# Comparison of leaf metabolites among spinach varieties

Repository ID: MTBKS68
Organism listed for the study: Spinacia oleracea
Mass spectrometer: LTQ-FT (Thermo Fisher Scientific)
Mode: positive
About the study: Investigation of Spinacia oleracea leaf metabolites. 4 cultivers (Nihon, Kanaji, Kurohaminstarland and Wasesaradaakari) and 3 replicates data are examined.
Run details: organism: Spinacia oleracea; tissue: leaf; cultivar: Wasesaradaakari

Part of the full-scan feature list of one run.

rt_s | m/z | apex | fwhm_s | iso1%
685 | 377.041 | 2.6e4 | 13 | -
687 | 294.264 | 1.1e4 | 17 | -
687 | 755.062 | 4.5e3 | 20 | -
691 | 391.284 | 1.5e4 | 34 | -
691 | 307.083 | 1.3e4 | 11 | -
698 | 377.041 | 2.9e4 | 34 | -
698 | 393.033 | 1.5e4 | 15 | -
698 | 614.204 | 6.0e3 | 17 | -
698 | 380.023 | 5.0e3 | 53 | -
700 | 173.128 | 4.2e4 | 11 | -
700 | 540.611 | 2.8e4 | 105 | -
700 | 224.185 | 1.1e4 | 19 | -
700 | 541.280 | 1.1e4 | 26 | -
700 | 394.329 | 9.2e3 | 22 | -
700 | 611.214 | 7.8e3 | 15 | -
700 | 811.381 | 6.0e3 | 114 | -
702 | 811.918 | 1.9e4 | 274 | -
702 | 316.034 | 1.1e4 | 12 | -
702 | 553.259 | 1.1e4 | 15 | -
702 | 810.899 | 1.0e4 | 11 | -
704 | 612.207 | 1.8e4 | 45 | -
706 | 610.210 | 1.4e4 | 38 | -
706 | 382.029 | 6.5e3 | 21 | -
706 | 189.018 | 5.7e3 | 41 | -
708 | 266.232 | 2.5e4 | 21 | -
708 | 726.358 | 1.0e4 | 15 | -
710 | 1118.720 | 2.6e4 | 113 | -
710 | 1495.695 | 1.8e4 | 10 | -
710 | 609.265 | 1.7e4 | 173 | -
710 | 285.039 | 1.1e4 | 7 | -
710 | 195.087 | 7.0e3 | 15 | -
712 | 132.102 | 3.3e4 | 15 | -
712 | 173.126 | 2.2e4 | 15 | -
714 | 380.300 | 2.7e4 | 13 | -
714 | 338.253 | 1.7e4 | 10 | -
716 | 394.339 | 1.2e4 | 19 | -
716 | 324.207 | 8.2e3 | 36 | -
718 | 249.206 | 1.6e4 | 18 | -
718 | 534.145 | 1.3e4 | 20 | -
718 | 304.640 | 9.5e3 | 37 | -
719 | 381.035 | 1.0e4 | 56 | -
719 | 188.019 | 6.8e3 | 55 | -
721 | 182.080 | 3.3e4 | 6 | -
723 | 223.105 | 1.1e4 | 11 | -
723 | 199.191 | 1.1e4 | 36 | -
723 | 469.353 | 9.0e3 | 15 | -
723 | 1140.653 | 7.7e3 | 15 | -
725 | 316.034 | 1.5e4 | 10 | -
727 | 294.264 | 1.1e4 | 7 | -
727 | 297.040 | 1.0e4 | 31 | -
727 | 224.185 | 7.3e3 | 7 | -
729 | 377.041 | 3.3e4 | 18 | -
729 | 236.184 | 1.5e4 | 18 | -
729 | 376.029 | 1.5e4 | 283 | -
731 | 266.232 | 2.7e4 | 11 | -
736 | 380.300 | 2.4e4 | 10 | -
736 | 199.192 | 1.3e4 | 17 | -
736 | 338.253 | 1.2e4 | 11 | -
739 | 1102.696 | 1.6e4 | 105 | -
739 | 394.325 | 1.3e4 | 26 | -
739 | 811.401 | 1.1e4 | 32 | -
741 | 173.126 | 3.9e4 | 10 | -
741 | 394.330 | 1.6e4 | 13 | -
741 | 609.265 | 1.6e4 | 79 | -
741 | 522.378 | 1.5e4 | 15 | -
742 | 173.127 | 4.7e4 | 13 | -
742 | 380.300 | 2.7e4 | 5 | -
746 | 810.899 | 1.4e4 | 38 | -
747 | 266.232 | 2.5e4 | 10 | -
747 | 236.184 | 1.6e4 | 24 | -
749 | 612.207 | 1.7e4 | 20 | -
749 | 729.188 | 1.0e4 | 8 | -
754 | 391.284 | 1.5e4 | 68 | -
754 | 188.019 | 5.1e3 | 18 | -
756 | 266.232 | 3.4e4 | 12 | -
760 | 469.353 | 1.6e4 | 29 | -
760 | 376.042 | 1.2e4 | 33 | -
761 | 294.264 | 7.7e3 | 28 | -
763 | 224.185 | 1.1e4 | 36 | -
763 | 416.118 | 1.1e4 | 10 | -
763 | 142.097 | 7.9e3 | 21 | -
763 | 534.144 | 7.3e3 | 33 | -
763 | 430.191 | 6.5e3 | 18 | -
766 | 198.185 | 1.3e4 | 36 | -
768 | 377.033 | 3.9e3 | 16 | -
770 | 324.207 | 9.6e3 | 92 | -
772 | 377.041 | 2.7e4 | 18 | -
772 | 610.210 | 9.2e3 | 16 | -
773 | 236.184 | 1.7e4 | 15 | -
773 | 249.206 | 1.7e4 | 40 | -
775 | 541.281 | 1.1e4 | 23 | -
775 | 173.128 | 1.1e4 | 19 | -
780 | 195.087 | 5.2e3 | 19 | -
782 | 377.041 | 2.9e4 | 10 | -
782 | 199.190 | 1.9e4 | 10 | -
782 | 382.029 | 8.7e3 | 74 | -
782 | 294.263 | 7.4e3 | 12 | -
784 | 209.128 | 1.6e4 | 26 | -
784 | 188.019 | 7.7e3 | 71 | -
785 | 538.126 | 2.4e4 | 9 | -
